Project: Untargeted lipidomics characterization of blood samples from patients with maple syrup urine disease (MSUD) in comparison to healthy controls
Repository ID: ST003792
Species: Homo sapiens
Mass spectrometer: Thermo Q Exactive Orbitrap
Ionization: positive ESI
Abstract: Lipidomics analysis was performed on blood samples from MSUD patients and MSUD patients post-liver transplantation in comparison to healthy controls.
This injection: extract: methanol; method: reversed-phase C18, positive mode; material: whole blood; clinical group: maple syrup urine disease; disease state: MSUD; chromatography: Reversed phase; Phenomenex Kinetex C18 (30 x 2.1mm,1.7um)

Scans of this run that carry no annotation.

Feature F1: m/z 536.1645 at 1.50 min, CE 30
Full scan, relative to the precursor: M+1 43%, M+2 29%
mz,intensity
55.0864,17
131.1124,21
167.0553,43
299.0615,100
335.1655,28
344.9741,30
359.0245,27

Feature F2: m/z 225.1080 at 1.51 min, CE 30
mz,intensity
59.0774,5
79.9594,4
98.9679,6
101.0088,15
119.0192,75
124.0254,13
137.0293,21
142.0349,100
160.0453,37
161.0660,33
179.0762,21

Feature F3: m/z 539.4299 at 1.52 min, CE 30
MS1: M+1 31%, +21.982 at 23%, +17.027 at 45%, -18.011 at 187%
mz,intensity
97.1019,100
111.9224,75
236.8179,79
459.3026,92

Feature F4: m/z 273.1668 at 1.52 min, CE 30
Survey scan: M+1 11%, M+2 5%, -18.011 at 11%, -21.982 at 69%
mz,intensity
58.2016,7
67.3537,7
85.6919,8
88.4286,8
91.5540,8
115.5608,8
115.5688,7
161.5290,8
161.6750,8
174.5211,7
176.1308,8
223.2437,8
273.1666,100

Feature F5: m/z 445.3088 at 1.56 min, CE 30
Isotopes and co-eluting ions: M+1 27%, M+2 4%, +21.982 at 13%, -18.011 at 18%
mz,intensity
59.0613,26
68.9890,8
284.2937,15
324.2713,100
342.2815,20
427.2975,46

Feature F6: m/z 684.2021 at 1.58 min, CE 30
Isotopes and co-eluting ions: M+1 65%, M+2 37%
mz,intensity
63.9985,41
129.1744,42
130.9460,45
140.1691,43
232.8255,53
239.0943,60
359.0281,100
403.4060,52

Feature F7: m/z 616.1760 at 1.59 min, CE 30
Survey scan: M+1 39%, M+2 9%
mz,intensity
89.0598,9
110.0467,10
319.6920,12
498.1455,11
522.3192,12
557.1651,58
616.1749,100

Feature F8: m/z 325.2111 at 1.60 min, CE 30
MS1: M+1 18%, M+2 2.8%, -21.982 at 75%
mz,intensity
161.8915,52
248.8248,59
284.2951,100
325.2115,68

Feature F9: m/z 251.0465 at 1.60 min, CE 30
mz,intensity
59.0501,100
98.9846,13
149.0232,23
225.1265,9
251.0469,19

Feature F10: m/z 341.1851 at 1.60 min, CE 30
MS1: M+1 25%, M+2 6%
mz,intensity
50.3725,23
50.8881,21
61.6860,24
62.4125,24
90.6006,28
91.5498,63
91.5561,100
113.0974,30
163.4092,31
178.7227,28
217.0743,29
227.4352,30
338.0679,28

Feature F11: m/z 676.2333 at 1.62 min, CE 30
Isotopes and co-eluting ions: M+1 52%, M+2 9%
mz,intensity
53.0397,4
155.2044,4
184.0733,10
188.8908,4
195.0314,3
199.0791,4
235.2579,4
507.0958,4
557.1626,31
616.0782,6
616.1771,100

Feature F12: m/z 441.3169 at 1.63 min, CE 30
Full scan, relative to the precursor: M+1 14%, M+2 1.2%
mz,intensity
62.0607,85
75.0445,100
83.0293,82
236.0421,90
315.0692,78

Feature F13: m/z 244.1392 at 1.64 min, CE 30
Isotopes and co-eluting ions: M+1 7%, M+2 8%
mz,intensity
56.0222,3
63.9762,4
72.9250,4
101.0090,20
119.0193,100
124.0249,12
137.0293,39
142.0350,66
160.0456,20
161.0659,72
169.0859,5
179.0386,5
179.0764,73
184.0821,8

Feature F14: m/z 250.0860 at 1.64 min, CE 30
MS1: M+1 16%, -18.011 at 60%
mz,intensity
90.2615,55
91.5538,100
188.1411,42
232.0763,84

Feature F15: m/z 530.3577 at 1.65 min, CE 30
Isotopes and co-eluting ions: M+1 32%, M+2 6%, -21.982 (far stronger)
mz,intensity
76.0885,67
76.9448,64
79.0911,62
133.1010,100
167.8442,74
315.7925,87
341.7875,90

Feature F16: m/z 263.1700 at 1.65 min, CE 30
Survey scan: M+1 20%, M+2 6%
mz,intensity
84.9013,12
101.0091,29
119.0192,94
137.0295,37
161.0655,100
179.0767,47

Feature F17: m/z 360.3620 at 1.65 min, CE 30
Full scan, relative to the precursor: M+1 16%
mz,intensity
91.0546,55
114.8573,32
257.7435,31
314.9353,38
360.3613,100

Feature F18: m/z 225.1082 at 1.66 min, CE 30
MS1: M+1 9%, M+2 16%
mz,intensity
54.9868,6
74.0268,4
101.0090,23
102.1280,7
115.0769,5
119.0193,66
124.0253,6
137.0294,26
142.0350,100
160.0450,39
161.0659,43
179.0762,30
183.1144,5
194.9973,5

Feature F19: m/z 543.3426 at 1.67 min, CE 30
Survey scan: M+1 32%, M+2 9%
mz,intensity
59.0614,100
63.9054,6
149.1034,9
381.8459,7

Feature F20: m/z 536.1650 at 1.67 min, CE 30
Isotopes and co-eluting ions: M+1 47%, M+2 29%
mz,intensity
104.1074,28
167.0552,23
184.0731,58
239.0950,24
287.9500,22
299.0614,100
315.9063,21
315.9564,19

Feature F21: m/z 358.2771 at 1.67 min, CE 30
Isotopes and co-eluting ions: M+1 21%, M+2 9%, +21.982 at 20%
mz,intensity
53.1145,18
59.3942,17
60.0037,17
65.3432,19
65.4842,17
78.4848,17
87.0276,21
91.5546,100
112.2057,19
358.2772,42

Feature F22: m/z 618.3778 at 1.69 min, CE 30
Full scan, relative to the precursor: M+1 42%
mz,intensity
88.1128,100
97.0600,4
102.0448,4
115.9967,4
146.8682,4
370.9771,5
562.9936,6

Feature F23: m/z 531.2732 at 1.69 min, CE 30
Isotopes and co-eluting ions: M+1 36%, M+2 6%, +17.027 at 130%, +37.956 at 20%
mz,intensity
99.8895,5
100.9668,5
119.0858,100
133.0648,12
213.1509,5
314.6932,6
496.9896,6

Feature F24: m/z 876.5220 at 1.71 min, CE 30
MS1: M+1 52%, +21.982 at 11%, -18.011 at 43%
mz,intensity
67.1122,50
91.5528,100
91.8044,48
105.8366,55

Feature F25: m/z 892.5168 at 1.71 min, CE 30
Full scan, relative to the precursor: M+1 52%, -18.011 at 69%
mz,intensity
78.9272,28
79.4855,27
91.5561,100
112.7409,28
128.3448,32
143.6303,30
159.4458,29
211.5782,35
371.1062,35

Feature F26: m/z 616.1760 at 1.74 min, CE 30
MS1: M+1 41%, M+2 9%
mz,intensity
54.9459,7
87.0060,8
260.0269,8
275.7594,8
335.7865,8
557.1638,64
616.1771,100

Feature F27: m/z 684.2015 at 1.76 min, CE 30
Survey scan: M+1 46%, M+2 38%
mz,intensity
75.8888,33
224.7494,36
359.0273,100
425.3290,40
569.4005,99

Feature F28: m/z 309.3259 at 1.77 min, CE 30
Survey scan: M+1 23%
mz,intensity
59.0500,39
91.0777,9
252.1795,9
279.0414,10
309.3266,100

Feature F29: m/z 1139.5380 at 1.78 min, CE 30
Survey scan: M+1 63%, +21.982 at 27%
mz,intensity
123.0733,31
213.0770,33
296.1450,38
303.9476,40
417.1129,36
515.8700,36
616.1736,100

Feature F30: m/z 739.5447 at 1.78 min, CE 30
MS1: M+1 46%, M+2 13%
mz,intensity
59.0614,100
117.0635,15
129.0508,15
176.9963,15
207.8351,19
315.2927,18
342.0233,18
542.3748,18
622.5324,19
